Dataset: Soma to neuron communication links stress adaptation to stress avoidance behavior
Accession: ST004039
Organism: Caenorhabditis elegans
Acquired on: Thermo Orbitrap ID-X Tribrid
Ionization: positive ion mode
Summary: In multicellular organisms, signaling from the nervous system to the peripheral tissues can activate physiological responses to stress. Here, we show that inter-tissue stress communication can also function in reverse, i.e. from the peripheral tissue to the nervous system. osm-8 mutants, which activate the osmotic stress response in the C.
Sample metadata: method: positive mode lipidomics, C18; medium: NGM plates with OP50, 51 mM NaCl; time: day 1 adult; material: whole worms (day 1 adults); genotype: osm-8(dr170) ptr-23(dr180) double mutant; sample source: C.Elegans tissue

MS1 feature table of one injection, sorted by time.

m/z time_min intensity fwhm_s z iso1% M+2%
269.138 0.32 1.3e5 15 - - -
283.175 0.65 1.5e6 8 - - -
308.134 0.65 1.1e6 5 - - -
291.107 0.65 8.7e5 5 - - -
284.160 0.65 8.6e5 5 - - -
388.254 0.65 7.0e5 6 - - -
432.280 0.65 5.8e5 6 - - -
327.201 0.65 5.0e5 6 - - -
818.359 0.65 4.2e5 6 - - -
304.187 0.65 3.3e5 9 - - -
259.128 0.65 2.2e5 11 - - -
564.359 0.65 2.1e5 6 - - -
285.192 0.65 1.5e5 6 - - -
416.228 0.67 1.5e6 6 1 28 -
257.197 0.67 1.3e6 6 - - -
302.196 0.67 1.2e6 8 - - -
331.270 0.67 1.1e6 6 - - -
344.228 0.67 9.2e5 6 - - -
300.202 0.67 7.5e5 6 - - -
295.213 0.67 6.6e5 12 - - -
476.306 0.67 5.1e5 6 - - -
461.258 0.67 4.6e5 18 - - -
574.286 0.67 4.0e5 6 - - -
520.333 0.67 3.3e5 6 - - -
446.238 0.67 3.2e5 8 - - -
377.145 0.67 1.8e5 6 - - -
400.305 0.67 1.5e5 6 - - -
363.134 0.67 1.4e5 11 - - -
267.243 0.70 1.3e6 9 - - -
616.384 0.70 1.0e6 5 - - -
255.243 0.70 6.0e5 6 - - -
350.181 0.70 5.8e5 6 - - -
356.270 0.70 5.5e5 5 - - -
255.207 0.70 4.4e5 8 - - -
270.217 0.70 4.3e5 8 - - -
599.369 0.70 3.7e5 6 - - -
269.222 0.70 3.6e5 14 - - -
253.191 0.70 3.4e5 15 - - -
504.280 0.70 3.2e5 23 - - -
393.210 0.70 3.2e5 6 - - -
558.342 0.70 2.6e5 18 - - -
374.290 0.70 2.2e5 26 - - -
532.347 0.70 1.8e5 8 - - -
265.227 0.70 1.7e5 11 - - -
305.157 0.72 1.3e6 8 - - -
518.311 0.72 1.2e6 5 1 27 -
514.316 0.72 1.1e6 9 - - -
261.131 0.72 8.8e5 6 - - -
321.131 0.72 7.5e5 9 - - -
513.296 0.72 7.3e5 6 - - -
271.238 0.72 6.2e5 9 - - -
349.183 0.72 5.9e5 6 - - -
541.327 0.72 5.5e5 8 - - -
365.157 0.72 4.8e5 9 - - -
328.212 0.72 4.7e5 8 - - -
266.232 0.72 4.4e5 6 - - -
305.201 0.72 4.1e5 8 - - -
253.227 0.72 3.9e5 11 - - -
258.170 0.72 3.6e5 12 - - -
501.296 0.72 3.4e5 6 - - -
262.238 0.72 2.9e5 8 - - -
293.173 0.72 2.4e5 9 - - -
266.186 0.72 1.8e5 9 - - -
271.202 0.72 1.5e5 11 - - -
270.204 0.75 1.6e6 6 - - -
280.163 0.75 1.4e6 6 - - -
268.105 0.75 1.1e6 6 - - -
279.179 0.75 8.8e5 6 - - -
272.196 0.75 5.9e5 8 - - -
295.152 0.75 4.1e5 11 - - -
482.236 0.75 4.0e5 8 - - -
382.220 0.75 3.3e5 6 - - -
496.349 0.75 3.2e5 6 - - -
269.259 0.75 2.1e5 9 - - -
401.158 0.75 1.5e5 8 - - -
337.200 0.75 1.4e5 20 - - -
277.179 0.75 1.4e5 28 - - -
313.089 0.77 1.5e6 8 1 12 -
585.374 0.77 1.4e6 6 - - -
314.232 0.77 1.3e6 8 1 26 -
272.258 0.77 1.1e6 6 - - -
354.168 0.77 6.6e5 6 - - -
353.218 0.77 6.3e5 11 - - -
258.243 0.77 6.0e5 8 - - -
265.196 0.77 5.3e5 5 - - -
314.196 0.77 4.5e5 11 - - -
285.253 0.77 3.9e5 9 - - -
455.348 0.77 3.5e5 6 - - -
281.259 0.77 2.6e5 9 - - -
251.126 0.77 2.1e5 15 - - -
302.207 0.77 1.8e5 12 - - -
462.260 0.77 1.4e5 12 - - -
316.200 0.80 1.5e6 6 - - -
278.186 0.80 1.3e6 8 2 24 -
260.222 0.80 1.2e6 8 - - -
529.385 0.80 1.2e6 8 1 34 -
724.510 0.80 1.1e6 8 1 39 -
300.217 0.80 8.2e5 8 - - -
267.157 0.80 7.5e5 11 - - -
270.243 0.80 7.3e5 8 - - -
284.185 0.80 7.0e5 8 - - -
386.290 0.80 6.6e5 6 - - -
298.201 0.80 5.7e5 18 - - -
300.253 0.80 4.5e5 18 - - -
259.202 0.80 3.6e5 11 - - -
284.258 0.80 3.5e5 8 - - -
342.227 0.80 3.4e5 14 - - -
274.238 0.80 2.6e5 14 - - -
356.243 0.80 2.6e5 12 - - -
343.234 0.80 2.5e5 11 - - -
285.228 0.80 2.2e5 12 - - -
257.185 0.80 2.0e5 18 - - -
295.238 0.80 1.9e5 15 - - -
285.217 0.80 1.8e5 15 - - -
427.186 0.80 1.7e5 9 - - -
340.746 0.80 1.7e5 12 - - -
302.269 0.80 1.7e5 18 - - -
269.186 0.80 1.6e5 8 - - -
267.207 0.80 1.6e5 12 - - -
521.335 0.80 1.6e5 12 - - -
254.175 0.80 1.4e5 14 - - -
299.233 0.80 1.4e5 9 - - -
594.306 0.82 1.3e6 6 - - -
629.401 0.82 1.3e6 8 1 37 -
258.206 0.82 9.6e5 11 1 23 -
362.254 0.82 8.0e5 9 - - -
299.244 0.82 7.0e5 6 - - -
273.167 0.82 6.5e5 8 - - -
256.227 0.82 5.8e5 17 - - -
602.368 0.82 5.1e5 8 - - -
372.274 0.82 5.0e5 15 - - -
326.305 0.82 4.5e5 8 - - -
402.285 0.82 3.4e5 23 - - -
630.375 0.82 2.2e5 11 - - -
281.222 0.82 2.2e5 11 - - -
266.175 0.82 1.8e5 15 - - -
251.212 0.82 1.6e5 12 - - -
483.342 0.82 1.6e5 11 - - -
251.185 0.85 1.5e6 6 - - -
643.416 0.85 1.2e6 11 1 47 13
252.217 0.85 1.0e6 5 - - -
322.212 0.85 6.1e5 6 - - -
406.785 0.85 5.7e5 14 2 57 -
610.381 0.85 5.2e5 6 - - -
256.191 0.85 4.4e5 11 - - -
286.238 0.85 4.2e5 18 - - -
302.232 0.85 4.0e5 17 - - -
268.263 0.85 4.0e5 9 - - -
260.186 0.85 3.2e5 14 - - -
266.211 0.85 2.8e5 9 - - -
300.180 0.85 2.5e5 14 - - -
282.279 0.85 2.2e5 11 - - -
294.169 0.85 1.8e5 9 - - -
269.138 0.85 1.7e5 40 - - -
282.170 0.85 1.7e5 6 - - -
268.191 0.85 1.7e5 11 - - -
347.248 0.88 1.1e6 8 1 25 -
475.273 0.88 6.1e5 11 - - -
456.793 0.88 5.5e5 8 2 49 -
255.159 0.88 5.0e5 11 - - -
256.209 0.88 4.3e5 6 - - -
372.220 0.88 4.1e5 8 - - -
293.211 0.88 4.0e5 18 - - -
270.279 0.88 3.3e5 6 - - -
289.248 0.88 3.2e5 6 - - -
257.175 0.88 3.2e5 20 - - -
284.222 0.88 2.6e5 24 - - -
288.217 0.88 2.6e5 23 - - -
254.211 0.88 2.5e5 21 - - -
353.232 0.88 2.2e5 14 - - -
360.274 0.88 2.1e5 9 - - -
252.196 0.88 1.7e5 18 - - -
954.496 0.88 1.4e5 9 - - -
397.183 0.88 1.4e5 11 - - -
743.432 0.90 8.8e5 12 1 51 -
253.180 0.90 6.9e5 18 1 19 -
328.248 0.90 5.3e5 11 - - -
583.280 0.90 4.2e5 6 - - -
361.264 0.90 3.8e5 9 - - -
306.206 0.90 3.5e5 12 - - -
812.563 0.90 3.3e5 12 - - -
423.322 0.90 2.8e5 6 - - -
281.175 0.90 2.7e5 37 - - -
313.264 0.90 2.6e5 8 - - -
432.296 0.90 2.2e5 11 - - -
441.788 0.90 1.9e5 9 - - -
372.311 0.90 1.9e5 11 - - -
369.227 0.90 1.6e5 14 - - -
486.306 0.90 1.5e5 6 - - -
404.228 0.90 1.5e5 14 - - -
272.222 0.93 6.3e5 20 - - -
499.374 0.93 6.2e5 11 - - -
316.248 0.93 4.4e5 18 - - -
250.180 0.93 4.3e5 9 - - -
274.201 0.93 2.6e5 20 - - -
341.232 0.93 1.6e5 58 - - -
378.248 0.93 1.5e5 12 - - -
379.216 0.93 1.5e5 14 - - -
280.190 0.93 1.4e5 17 - - -
466.264 0.93 1.4e5 11 - - -
